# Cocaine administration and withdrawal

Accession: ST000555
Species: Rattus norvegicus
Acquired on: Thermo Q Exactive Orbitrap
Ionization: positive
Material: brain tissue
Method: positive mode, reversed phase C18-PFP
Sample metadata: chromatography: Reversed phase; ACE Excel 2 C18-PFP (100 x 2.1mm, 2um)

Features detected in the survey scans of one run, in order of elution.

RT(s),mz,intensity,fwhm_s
244,129.2,7.9e4,3
244,161.1,7.4e4,12
244,983.5,4.2e4,3
244,301.2,3.0e4,4
244,999.5,2.7e4,3
244,674.9,2.5e4,3
244,991.6,7.3e4,4
244,300.2,4.7e4,3
244,302.1,3.3e4,3
244,999.7,2.2e4,7
245,612.9,6.7e4,3
245,422.0,4.8e4,2
245,405.4,3.7e4,2
245,604.3,3.7e4,3
245,984.0,3.5e4,4
245,403.3,3.2e4,3
245,254.1,3.1e4,5
245,614.2,2.9e4,2
245,623.9,2.8e4,2
245,303.1,2.4e4,3
245,408.9,2.3e4,3
245,861.6,6.1e4,3
245,326.1,5.0e4,4
245,987.5,2.7e4,2
245,304.1,2.6e4,4
245,307.2,2.3e4,3
245,309.1,2.3e4,10
246,862.0,4.9e4,3
246,360.3,3.3e4,3
246,861.2,3.3e4,3
246,278.1,2.7e4,3
246,873.4,2.3e4,2
247,635.2,5.3e4,3
247,331.2,4.4e4,7
247,645.9,3.6e4,2
247,144.3,3.0e4,18
247,282.3,2.6e4,13
247,626.5,2.5e4,3
247,173.0,9.6e4,55
247,436.4,5.1e4,3
247,429.4,3.2e4,2
247,423.4,2.7e4,3
247,974.0,2.7e4,2
247,905.3,2.3e4,3
248,115.2,3.5e4,72
248,905.9,2.8e4,4
248,346.1,6.9e4,3
248,444.1,5.3e4,2
248,657.0,4.8e4,2
248,445.1,3.6e4,3
248,432.5,3.2e4,4
249,298.1,6.9e4,2
249,665.3,6.1e4,2
249,438.3,4.1e4,2
249,648.3,2.2e4,3
249,451.3,5.1e4,3
249,315.1,4.6e4,3
249,449.3,3.7e4,3
249,316.1,3.5e4,3
249,299.2,3.2e4,3
249,314.2,2.4e4,25
250,268.9,2.5e4,6
250,186.9,9.5e4,54
250,224.2,6.1e4,3
250,447.3,4.8e4,3
250,453.1,3.9e4,3
250,466.1,7.6e4,2
250,458.6,4.7e4,3
250,459.5,4.4e4,2
250,493.2,2.2e4,10
251,282.9,2.2e4,20
251,462.4,2.9e4,2
251,268.2,2.4e4,14
252,480.7,9.0e4,2
252,473.5,5.7e4,2
252,461.8,5.5e4,3
252,709.3,5.2e4,3
252,710.1,5.2e4,3
252,294.3,4.5e4,3
252,474.4,4.1e4,1
252,287.2,4.0e4,3
252,285.2,3.2e4,5
252,286.2,6.7e4,4
252,467.7,6.4e4,2
252,701.0,2.7e4,3
252,319.2,2.5e4,3
253,391.1,2.9e4,7
253,868.6,7.7e4,3
253,482.3,6.3e4,3
253,476.7,5.8e4,2
253,487.9,5.0e4,3
253,488.9,5.0e4,3
253,86.6,3.4e4,16
253,390.2,2.8e4,6
253,467.2,2.3e4,4
254,495.5,8.5e4,2
254,489.4,5.5e4,4
254,496.2,3.8e4,3
254,819.9,2.5e4,2
254,869.0,2.4e4,6
